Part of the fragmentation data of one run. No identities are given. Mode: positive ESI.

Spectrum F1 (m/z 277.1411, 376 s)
57.071, 18%
81.001, 6%
81.071, 5%
109.032, 6%
149.023, 100%
177.005, 4%
277.141, 47%

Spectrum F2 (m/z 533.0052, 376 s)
113.060, 20%
117.091, 4%
124.081, 6%
131.070, 7%
133.086, 100%
134.089, 7%
145.086, 8%
147.102, 7%
173.060, 3%
175.096, 4%
177.112, 25%
197.117, 8%
221.138, 3%
222.018, 3%
239.095, 3%
239.127, 5%
241.143, 11%
248.033, 3%
277.141, 5%
292.060, 3%
367.212, 4%
425.147, 3%
437.237, 3%
455.225, 9%
481.263, 4%
525.289, 4%

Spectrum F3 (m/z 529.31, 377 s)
113.060, 100%
114.063, 9%
124.081, 3%
133.086, 49%
134.090, 3%
145.086, 5%
177.112, 10%
239.127, 3%

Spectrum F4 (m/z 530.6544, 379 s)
113.060, 76%
114.063, 21%
117.092, 4%
124.081, 9%
131.070, 7%
133.086, 100%
134.089, 9%
145.086, 10%
146.094, 3%
153.091, 3%
167.070, 5%
177.112, 18%
197.117, 4%
239.128, 4%
241.143, 7%
277.142, 5%

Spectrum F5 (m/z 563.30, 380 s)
117.092, 1%
131.070, 2%
133.086, 38%
134.089, 2%
149.097, 1%
153.091, 1%
173.060, 5%
174.063, 2%
175.075, 29%
176.079, 4%
177.091, 2%
177.112, 10%
195.102, 3%
197.117, 2%
201.091, 4%
219.102, 10%
219.138, 1%
220.105, 2%
239.128, 14%
241.144, 2%
279.159, 1%
369.192, 2%
437.235, 2%
505.261, 4%
507.238, 3%
545.295, 2%
547.315, 3%
548.315, 1%
561.272, 2%
563.304, 100%

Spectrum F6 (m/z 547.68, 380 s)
114.063, 61%
115.065, 7%
115.076, 4%
124.081, 7%
131.070, 6%
133.086, 100%
134.090, 10%
145.086, 6%
157.086, 3%
175.075, 8%
175.097, 4%
177.112, 19%
481.262, 3%
545.292, 9%

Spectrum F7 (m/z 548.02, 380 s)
114.063, 37%
115.065, 6%
115.075, 5%
117.092, 3%
124.081, 5%
131.071, 6%
133.086, 100%
134.089, 9%
145.086, 7%
157.086, 5%
175.076, 5%
175.096, 3%
177.112, 21%
293.139, 3%
336.089, 3%
337.093, 3%
381.121, 3%
425.143, 4%
463.251, 5%
481.262, 3%
525.288, 4%
537.289, 3%
545.291, 4%
546.296, 6%

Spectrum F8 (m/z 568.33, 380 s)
123.117, 4%
131.070, 4%
133.086, 76%
134.089, 5%
135.081, 6%
137.096, 6%
151.112, 14%
153.091, 17%
163.075, 13%
169.050, 6%
169.122, 4%
177.112, 16%
179.107, 26%
180.110, 4%
181.086, 15%
181.122, 14%
183.102, 6%
197.117, 39%
198.121, 6%
199.096, 4%
207.102, 8%
223.096, 5%
225.112, 100%
226.115, 15%
227.093, 4%
227.128, 12%
239.128, 10%
240.131, 5%
241.143, 68%
242.147, 11%
243.123, 5%
269.138, 7%
313.165, 3%
566.258, 7%

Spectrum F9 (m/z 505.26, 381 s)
106.052, 1%
113.060, 7%
114.063, 2%
131.071, 1%
133.086, 12%
163.076, 1%
167.070, 1%
177.112, 2%
181.086, 1%
181.122, 1%
225.112, 4%
299.061, 1%
418.994, 1%
419.226, 1%
505.262, 100%

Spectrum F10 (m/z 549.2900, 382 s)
124.081, 1%
131.070, 1%
133.086, 21%
134.090, 1%
145.086, 2%
177.112, 5%
181.086, 1%
181.122, 1%
207.102, 1%
225.112, 4%
295.118, 1%
549.288, 100%

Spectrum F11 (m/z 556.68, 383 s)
131.070, 6%
133.086, 81%
153.091, 100%
175.097, 4%
177.112, 14%

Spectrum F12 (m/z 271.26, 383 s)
153.091, 15%
191.143, 9%
209.154, 100%
210.157, 15%
237.148, 18%
255.159, 88%
256.162, 15%

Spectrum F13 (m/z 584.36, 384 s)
123.117, 4%
131.070, 4%
133.086, 61%
134.089, 3%
149.096, 4%
151.112, 13%
153.091, 55%
154.094, 4%
169.122, 5%
177.091, 5%
177.112, 12%
179.107, 24%
180.110, 3%
195.102, 15%
197.117, 65%
198.121, 9%
199.096, 4%
239.128, 49%
240.131, 8%
241.109, 4%
241.143, 100%
242.147, 15%
243.122, 5%
285.169, 3%

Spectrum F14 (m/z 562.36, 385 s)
131.070, 6%
133.086, 100%
134.089, 8%
145.086, 5%
153.091, 21%
154.094, 11%
155.098, 5%
173.060, 27%
174.063, 5%
175.075, 49%
176.079, 7%
177.112, 25%
201.091, 6%
217.086, 7%
219.102, 19%
369.191, 10%
437.235, 10%
505.261, 32%
506.264, 6%
507.241, 7%
545.294, 4%

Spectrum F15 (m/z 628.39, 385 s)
133.086, 43%
147.102, 3%
149.096, 4%
151.112, 15%
153.091, 22%
169.122, 4%
177.091, 6%
177.112, 10%
179.107, 24%
195.102, 13%
197.117, 61%
198.121, 7%
199.097, 3%
239.128, 46%
240.131, 9%
241.109, 6%
241.143, 100%
242.147, 16%
243.123, 7%
283.122, 5%
283.154, 4%
285.169, 3%

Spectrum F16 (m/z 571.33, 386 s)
131.070, 5%
133.086, 100%
134.089, 4%
153.091, 12%
157.086, 12%
167.070, 14%
177.112, 18%
185.080, 9%
225.112, 8%
226.114, 5%
227.091, 7%
227.127, 8%
229.107, 11%
569.316, 16%

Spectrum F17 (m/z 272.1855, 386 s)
57.071, 4%
71.086, 3%
107.086, 5%
109.102, 5%
123.117, 5%
125.096, 4%
153.091, 40%
154.094, 4%
163.148, 4%
191.143, 15%
209.154, 100%
210.157, 16%
219.138, 3%
237.148, 15%
255.159, 36%
256.162, 7%

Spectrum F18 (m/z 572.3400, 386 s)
131.070, 8%
133.086, 100%
134.090, 8%
145.086, 4%
153.091, 15%
157.086, 12%
167.071, 15%
177.112, 20%
185.081, 10%
227.128, 4%
229.107, 12%
239.127, 10%

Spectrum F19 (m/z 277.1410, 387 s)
57.071, 19%
81.001, 6%
109.032, 6%
149.023, 100%
177.005, 4%
277.141, 32%

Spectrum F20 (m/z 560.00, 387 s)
131.070, 6%
133.086, 89%
134.089, 6%
153.091, 100%
154.094, 14%
173.060, 21%
175.075, 17%
177.112, 17%

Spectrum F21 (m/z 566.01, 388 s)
124.081, 7%
131.070, 5%
133.086, 100%
134.090, 6%
145.086, 6%
151.111, 8%
153.091, 19%
163.075, 6%
175.076, 3%
177.091, 4%
177.112, 21%
179.107, 13%
181.086, 5%
181.123, 4%
195.102, 5%
197.117, 23%
225.112, 38%
239.128, 23%
240.132, 5%
241.143, 40%
563.306, 13%
564.310, 17%

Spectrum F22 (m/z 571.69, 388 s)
124.081, 5%
131.070, 5%
133.086, 100%
134.090, 6%
145.086, 6%
153.091, 7%
157.086, 7%
167.070, 10%
177.113, 19%
185.081, 9%
225.112, 6%
227.128, 6%
229.107, 10%
569.315, 10%

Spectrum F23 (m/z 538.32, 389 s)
113.060, 29%
123.117, 3%
133.086, 38%
149.045, 7%
149.096, 6%
151.112, 12%
167.055, 14%
167.070, 4%
169.122, 5%
177.091, 10%
177.112, 8%
179.106, 24%
193.122, 3%
195.102, 29%
196.105, 3%
197.117, 79%
223.063, 4%
239.094, 4%
239.128, 83%
240.131, 13%
241.143, 100%
279.158, 6%
281.050, 3%
283.152, 4%
285.168, 4%
297.168, 3%
299.061, 47%
300.062, 19%
301.059, 11%
325.165, 4%
344.976, 10%
345.976, 4%
359.027, 5%
369.190, 12%
370.194, 4%
415.036, 4%

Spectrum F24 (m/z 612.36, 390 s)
133.086, 80%
135.081, 8%
151.112, 15%
153.091, 15%
163.075, 14%
167.056, 11%
169.050, 7%
177.112, 18%
179.107, 29%
181.086, 14%
181.122, 15%
197.117, 42%
207.102, 10%
225.112, 100%
226.116, 14%
227.128, 13%
239.095, 25%
239.128, 13%
240.096, 7%
240.132, 7%
241.143, 79%
242.147, 15%
269.139, 8%
285.010, 44%
286.010, 13%
287.007, 11%
299.062, 26%
300.062, 10%
301.059, 7%
344.977, 6%
355.070, 40%
356.070, 20%
357.068, 15%
418.995, 9%
419.995, 7%
610.340, 9%

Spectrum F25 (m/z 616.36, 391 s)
131.071, 5%
133.086, 100%
134.089, 7%
139.076, 5%
153.091, 14%
157.086, 10%
167.070, 32%
168.074, 4%
169.086, 3%
173.060, 4%
175.097, 4%
177.112, 24%
183.102, 4%
185.081, 14%
191.144, 5%
195.102, 4%
209.153, 18%
210.157, 3%
225.112, 4%
227.091, 6%
227.127, 11%
229.107, 14%
237.150, 4%
239.128, 9%
255.159, 9%
273.133, 9%
299.185, 4%
614.338, 5%

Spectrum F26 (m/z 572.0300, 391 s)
124.081, 4%
131.070, 7%
133.086, 100%
134.090, 6%
145.086, 5%
153.091, 6%
157.086, 8%
167.071, 15%
177.112, 19%
185.081, 10%
195.102, 6%
225.112, 5%
227.128, 7%
229.107, 14%
239.127, 17%
273.133, 4%
569.310, 6%
570.311, 4%

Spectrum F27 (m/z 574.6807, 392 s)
124.081, 6%
131.070, 5%
133.086, 100%
134.089, 7%
145.086, 8%
153.091, 3%
167.070, 11%
173.060, 4%
175.096, 3%
177.112, 21%
185.081, 7%
195.102, 9%
197.117, 13%
221.138, 3%
229.107, 11%
239.128, 27%
240.132, 4%
241.143, 23%
273.132, 4%

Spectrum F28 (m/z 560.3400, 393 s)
117.092, 3%
124.081, 4%
131.070, 8%
133.086, 100%
134.089, 7%
145.086, 4%
153.091, 96%
154.094, 13%
157.086, 3%
167.070, 3%
173.060, 80%
174.063, 8%
175.075, 74%
177.112, 20%
189.090, 4%
197.117, 4%
201.092, 9%
217.086, 20%
219.102, 26%
239.127, 4%
257.116, 3%
329.138, 6%
367.212, 6%
545.297, 6%

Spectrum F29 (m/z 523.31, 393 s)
109.102, 3%
113.060, 29%
123.117, 4%
133.086, 54%
134.089, 5%
135.081, 6%
137.096, 5%
149.096, 3%
151.112, 10%
153.091, 12%
163.075, 11%
167.056, 4%
169.050, 6%
169.122, 3%
177.091, 4%
177.112, 11%
179.107, 20%
181.086, 14%
181.122, 16%
195.102, 6%
197.117, 34%
198.121, 5%
207.102, 7%
223.096, 3%
225.112, 100%
226.115, 11%
239.128, 23%
240.131, 4%
241.143, 48%
242.147, 8%
269.139, 6%
299.062, 6%
300.062, 5%
301.059, 9%
313.164, 3%
521.235, 31%

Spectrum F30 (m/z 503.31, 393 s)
113.060, 100%
114.063, 38%
115.064, 3%
133.086, 12%
134.089, 4%

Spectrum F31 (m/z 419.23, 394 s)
89.060, 11%
113.060, 4%
133.086, 7%
149.023, 4%
163.075, 3%
181.086, 4%
225.112, 17%
417.209, 100%

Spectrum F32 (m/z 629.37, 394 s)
131.071, 4%
133.086, 54%
134.089, 4%
151.112, 13%
153.091, 55%
154.094, 7%
155.070, 3%
167.070, 4%
169.122, 5%
173.060, 11%
177.112, 11%
179.107, 24%
180.110, 3%
195.102, 3%
197.117, 61%
198.121, 9%
199.097, 5%
217.086, 3%
239.128, 12%
240.131, 9%
241.109, 3%
241.143, 100%
242.147, 17%
243.122, 5%
285.169, 3%
627.355, 3%

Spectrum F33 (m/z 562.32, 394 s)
124.081, 4%
131.071, 7%
133.086, 97%
134.090, 4%
153.091, 6%
167.070, 4%
173.060, 58%
174.063, 9%
175.075, 100%
176.079, 13%
177.112, 25%
189.091, 3%
197.117, 5%
201.091, 14%
217.086, 16%
219.102, 36%
219.137, 3%
220.104, 4%
239.127, 6%
241.144, 4%
251.164, 4%
279.159, 12%
307.154, 5%
309.134, 5%
325.163, 5%
353.157, 4%
367.210, 5%
369.191, 32%
370.194, 5%
545.295, 6%
547.314, 10%

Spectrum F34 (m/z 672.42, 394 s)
149.096, 5%
151.112, 14%
153.091, 21%
167.070, 3%
169.122, 4%
173.060, 3%
177.091, 8%
177.112, 9%
179.107, 26%
195.102, 12%
197.117, 59%
198.121, 7%
199.096, 3%
223.096, 3%
225.112, 3%
239.128, 53%
240.131, 9%
241.109, 5%
241.143, 100%
242.147, 15%
243.122, 7%
283.118, 6%
285.170, 4%

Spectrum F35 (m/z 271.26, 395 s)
153.091, 34%
163.148, 3%
191.143, 8%
209.154, 100%
210.157, 15%
237.148, 35%
238.152, 6%
255.159, 81%
256.162, 13%

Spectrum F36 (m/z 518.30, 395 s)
113.060, 24%
129.055, 3%
131.070, 4%
133.086, 69%
149.045, 13%
167.056, 27%
167.070, 4%
173.060, 47%
174.063, 8%
175.075, 78%
176.079, 10%
177.112, 15%
201.091, 10%
217.086, 10%
219.102, 23%
220.105, 3%
223.063, 3%
225.043, 7%
239.095, 9%
281.051, 6%
283.030, 3%
299.062, 100%
300.062, 26%
344.976, 26%
345.977, 7%
359.028, 9%
369.191, 6%
501.275, 3%
503.294, 5%

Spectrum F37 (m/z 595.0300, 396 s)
133.086, 16%
177.112, 4%
225.112, 11%
239.094, 6%
285.009, 16%
286.010, 5%
287.007, 4%
299.062, 7%
355.070, 7%
356.070, 3%
593.315, 100%

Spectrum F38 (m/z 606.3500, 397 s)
131.070, 7%
133.086, 99%
134.089, 4%
153.091, 8%
173.060, 60%
174.063, 11%
175.076, 100%
176.079, 12%
177.112, 25%
179.106, 4%
189.091, 4%
195.102, 4%
197.117, 8%
201.091, 13%
217.086, 18%
219.102, 39%
219.138, 4%
220.105, 6%
225.043, 5%
239.096, 4%
239.128, 10%
241.106, 4%
241.143, 8%
251.164, 4%
277.179, 4%
279.159, 13%
281.176, 4%
307.154, 7%
309.134, 6%
325.165, 5%
367.212, 11%
369.191, 31%
370.194, 7%
549.290, 4%
589.324, 7%
591.340, 11%

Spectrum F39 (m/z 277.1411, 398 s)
57.071, 19%
81.001, 6%
109.032, 6%
149.023, 100%
177.005, 5%
277.141, 61%

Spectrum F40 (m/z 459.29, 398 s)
113.060, 100%
114.063, 41%
115.065, 4%
133.086, 7%

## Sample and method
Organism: Theonella swinhoei
Acquired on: Q Exactive
Preparation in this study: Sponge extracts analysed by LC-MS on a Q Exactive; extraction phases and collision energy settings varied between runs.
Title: Theonella swinhoei (white chemotype)
Accession: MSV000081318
